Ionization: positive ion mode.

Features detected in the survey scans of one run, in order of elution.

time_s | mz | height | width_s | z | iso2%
956 | 513.510 | 3.6e1 | 7 | - | -
957 | 512.516 | 6.3e1 | 6 | - | -
957 | 546.496 | 6.1e1 | 10 | - | -
957 | 672.636 | 5.9e1 | 22 | - | -
957 | 617.578 | 5.5e1 | 29 | - | -
957 | 675.653 | 4.8e1 | 8 | - | -
957 | 573.505 | 2.8e1 | 7 | - | -
957 | 713.663 | 2.3e1 | 5 | - | -
957 | 313.245 | 1.8e1 | 4 | - | -
957 | 758.760 | 1.3e1 | 4 | - | -
957 | 469.450 | 1.3e1 | 4 | - | -
957 | 635.619 | 6.1e1 | 4 | - | -
957 | 623.632 | 5.9e1 | 4 | - | -
957 | 383.305 | 4.8e1 | 5 | - | -
957 | 663.646 | 4.7e1 | 5 | - | -
957 | 544.479 | 3.5e1 | 9 | - | -
957 | 700.677 | 3.4e1 | 6 | - | -
957 | 509.498 | 3.1e1 | 6 | - | -
957 | 712.661 | 3.0e1 | 3 | - | -
957 | 223.990 | 2.6e1 | 4 | - | -
957 | 487.377 | 2.5e1 | 6 | - | -
958 | 441.318 | 5.0e1 | 4 | - | -
958 | 615.560 | 3.7e1 | 14 | - | -
958 | 285.292 | 1.8e1 | 4 | - | -
958 | 690.683 | 5.5e1 | 14 | - | -
958 | 659.623 | 4.3e1 | 6 | - | -
958 | 430.911 | 3.6e1 | 3 | - | -
958 | 468.445 | 3.0e1 | 11 | - | -
958 | 689.673 | 2.7e1 | 3 | - | -
958 | 705.694 | 2.5e1 | 4 | - | -
958 | 697.643 | 2.1e1 | 5 | - | -
959 | 567.564 | 7.1e1 | 24 | - | -
959 | 586.526 | 5.2e1 | 5 | - | -
959 | 514.526 | 3.1e1 | 6 | - | -
959 | 687.649 | 2.8e1 | 5 | - | -
959 | 384.349 | 2.7e1 | 4 | - | -
959 | 559.504 | 2.3e1 | 5 | - | -
959 | 666.685 | 6.6e1 | 6 | - | -
959 | 692.691 | 5.4e1 | 5 | - | -
959 | 555.559 | 5.1e1 | 8 | - | -
959 | 525.516 | 4.9e1 | 2 | - | -
959 | 645.605 | 4.4e1 | 9 | - | -
959 | 629.585 | 4.4e1 | 5 | - | -
959 | 484.482 | 3.9e1 | 13 | - | -
959 | 598.523 | 3.4e1 | 6 | - | -
959 | 533.478 | 2.5e1 | 5 | - | -
959 | 103.958 | 2.3e1 | 13 | - | -
959 | 669.625 | 2.1e1 | 2 | - | -
960 | 656.606 | 5.8e1 | 12 | - | -
960 | 694.716 | 4.2e1 | 8 | - | -
960 | 653.669 | 4.0e1 | 5 | - | -
960 | 513.520 | 3.3e1 | 5 | - | -
960 | 145.956 | 3.0e1 | 12 | - | -
960 | 691.688 | 3.0e1 | 5 | - | -
960 | 724.680 | 2.5e1 | 4 | - | -
960 | 642.598 | 6.2e1 | 9 | - | -
960 | 703.686 | 3.0e1 | 9 | - | -
960 | 585.500 | 2.5e1 | 3 | - | -
960 | 717.708 | 1.5e1 | 6 | - | -
961 | 614.568 | 6.1e1 | 4 | - | -
961 | 598.623 | 4.0e1 | 9 | - | -
961 | 712.654 | 3.3e1 | 7 | - | -
961 | 507.473 | 2.3e1 | 6 | - | -
961 | 571.615 | 1.5e1 | 4 | - | -
961 | 165.990 | 1.3e1 | 5 | - | -
961 | 607.594 | 6.6e1 | 22 | - | -
961 | 663.662 | 4.9e1 | 3 | - | -
961 | 681.720 | 2.7e1 | 3 | - | -
961 | 469.467 | 1.4e1 | 5 | - | -
962 | 560.512 | 6.7e1 | 17 | - | -
962 | 549.510 | 4.3e1 | 8 | - | -
962 | 523.499 | 4.1e1 | 6 | - | -
962 | 575.540 | 3.9e1 | 4 | - | -
962 | 500.515 | 3.1e1 | 9 | - | -
962 | 641.558 | 2.7e1 | 3 | - | -
962 | 504.444 | 2.3e1 | 3 | - | -
962 | 136.022 | 2.1e1 | 19 | - | -
962 | 517.432 | 1.6e1 | 4 | - | -
962 | 619.596 | 6.5e1 | 7 | - | -
962 | 672.642 | 5.3e1 | 7 | - | -
962 | 649.637 | 5.3e1 | 8 | - | -
962 | 651.657 | 3.5e1 | 7 | - | -
962 | 728.692 | 3.0e1 | 4 | - | -
962 | 527.537 | 2.9e1 | 4 | - | -
962 | 284.289 | 2.2e1 | 5 | - | -
962 | 399.311 | 2.1e1 | 7 | - | -
962 | 440.428 | 1.2e1 | 5 | - | -
963 | 591.563 | 5.8e1 | 7 | - | -
963 | 539.527 | 5.7e1 | 8 | - | -
963 | 551.531 | 5.4e1 | 5 | - | -
963 | 625.636 | 3.8e1 | 3 | - | -
963 | 527.529 | 3.7e1 | 6 | - | -
963 | 465.417 | 1.3e1 | 3 | - | -
963 | 600.548 | 5.8e1 | 7 | - | -
963 | 586.539 | 4.9e1 | 8 | - | -
963 | 677.665 | 4.5e1 | 10 | - | -
963 | 532.490 | 4.4e1 | 7 | - | -
963 | 629.566 | 3.7e1 | 3 | - | -
963 | 113.015 | 2.6e1 | 7 | - | -
963 | 499.507 | 2.0e1 | 6 | - | -
963 | 313.229 | 1.9e1 | 4 | - | -
963 | 702.851 | 1.4e1 | 2 | - | -
964 | 642.584 | 5.8e1 | 5 | - | -
964 | 635.626 | 5.7e1 | 19 | - | -
964 | 704.703 | 4.9e1 | 4 | - | -
964 | 718.693 | 4.3e1 | 5 | - | -
964 | 657.606 | 4.2e1 | 7 | - | -
964 | 732.719 | 3.9e1 | 6 | - | -
964 | 673.645 | 3.6e1 | 5 | - | -
964 | 470.466 | 2.8e1 | 5 | - | -
964 | 384.344 | 2.1e1 | 4 | - | -
964 | 508.485 | 6.8e1 | 15 | - | -
964 | 631.596 | 5.1e1 | 5 | - | -
964 | 558.500 | 4.4e1 | 5 | - | -
964 | 716.696 | 3.8e1 | 6 | - | -
964 | 639.654 | 3.6e1 | 7 | - | -
964 | 706.718 | 3.5e1 | 4 | - | -
964 | 730.708 | 3.2e1 | 6 | - | -
964 | 667.682 | 2.4e1 | 5 | - | -
964 | 701.680 | 1.9e1 | 5 | - | -
964 | 442.874 | 1.1e1 | 6 | - | -
965 | 652.669 | 6.3e1 | 4 | - | -
965 | 702.688 | 4.2e1 | 4 | - | -
965 | 470.472 | 3.3e1 | 9 | - | -
965 | 521.478 | 3.1e1 | 5 | - | -
965 | 671.622 | 2.7e1 | 5 | - | -
965 | 531.393 | 1.9e1 | 8 | - | -
965 | 170.095 | 1.3e1 | 5 | - | -
966 | 570.590 | 4.1e1 | 9 | - | -
966 | 714.672 | 3.0e1 | 5 | - | -
966 | 758.735 | 2.1e1 | 4 | - | -
966 | 149.936 | 1.4e1 | 5 | - | -
966 | 567.567 | 7.2e1 | 4 | - | -
966 | 686.644 | 5.2e1 | 5 | - | -
966 | 684.639 | 4.9e1 | 17 | - | -
966 | 265.967 | 3.8e1 | 4 | - | -
966 | 601.550 | 3.6e1 | 5 | - | -
966 | 683.608 | 2.2e1 | 7 | - | -
967 | 633.614 | 5.6e1 | 8 | - | -
967 | 642.597 | 5.0e1 | 4 | - | -
967 | 572.508 | 4.9e1 | 4 | - | -
967 | 486.497 | 3.0e1 | 9 | - | -
967 | 663.478 | 2.0e1 | 2 | - | -
967 | 339.345 | 1.7e1 | 8 | - | -
967 | 711.664 | 1.5e1 | 5 | - | -
967 | 184.891 | 1.1e1 | 4 | - | -
967 | 542.559 | 4.4e1 | 4 | - | -
967 | 647.631 | 4.4e1 | 4 | - | -
967 | 492.447 | 2.9e1 | 13 | - | -
967 | 679.685 | 2.9e1 | 5 | - | -
967 | 702.867 | 1.9e1 | 4 | - | -
967 | 186.147 | 1.9e1 | 7 | - | -
968 | 647.620 | 5.6e1 | 15 | - | -
968 | 649.633 | 5.6e1 | 14 | - | -
968 | 497.485 | 3.0e1 | 3 | - | -
968 | 625.535 | 2.8e1 | 6 | - | -
968 | 487.347 | 2.3e1 | 2 | - | -
968 | 452.412 | 1.4e1 | 3 | - | -
968 | 520.486 | 6.9e1 | 4 | - | -
968 | 704.693 | 5.4e1 | 8 | - | -
968 | 589.545 | 4.8e1 | 4 | - | -
968 | 583.596 | 4.7e1 | 10 | - | -
968 | 561.517 | 4.5e1 | 5 | - | -
968 | 643.591 | 4.1e1 | 4 | - | -
968 | 511.503 | 3.8e1 | 8 | - | -
968 | 186.982 | 2.7e1 | 6 | - | -
968 | 687.662 | 2.7e1 | 3 | - | -
968 | 182.966 | 2.6e1 | 11 | - | -
968 | 533.472 | 2.6e1 | 7 | - | -
969 | 614.561 | 6.7e1 | 8 | - | -
969 | 688.660 | 6.2e1 | 21 | - | -
969 | 600.546 | 5.6e1 | 7 | - | -
969 | 612.621 | 4.9e1 | 4 | - | -
969 | 702.673 | 4.7e1 | 7 | - | -
969 | 535.503 | 4.3e1 | 22 | - | -
969 | 559.501 | 3.0e1 | 8 | - | -
969 | 545.468 | 2.2e1 | 4 | - | -
969 | 745.697 | 1.6e1 | 4 | - | -
969 | 502.429 | 1.3e1 | 5 | - | -
969 | 652.654 | 7.2e1 | 5 | - | -
969 | 623.621 | 5.5e1 | 9 | - | -
969 | 670.634 | 5.2e1 | 5 | - | -
969 | 544.480 | 3.2e1 | 10 | - | -
969 | 640.563 | 2.8e1 | 3 | - | -
969 | 634.867 | 2.2e1 | 10 | - | -
969 | 243.886 | 1.5e1 | 4 | - | -
970 | 593.575 | 7.3e1 | 11 | - | -
970 | 607.593 | 7.1e1 | 3 | - | -
970 | 714.686 | 3.6e1 | 4 | - | -
970 | 111.519 | 3.4e1 | 15 | - | -
970 | 712.665 | 3.3e1 | 5 | - | -
970 | 715.673 | 2.1e1 | 9 | - | -
970 | 112.519 | 1.8e1 | 7 | - | -
970 | 619.592 | 6.4e1 | 3 | - | -
970 | 611.637 | 3.8e1 | 3 | - | -
970 | 708.715 | 3.8e1 | 3 | - | -
971 | 569.579 | 5.7e1 | 27 | - | -
971 | 551.528 | 5.4e1 | 6 | - | -
971 | 587.540 | 3.5e1 | 7 | - | -
971 | 484.490 | 3.3e1 | 7 | - | -
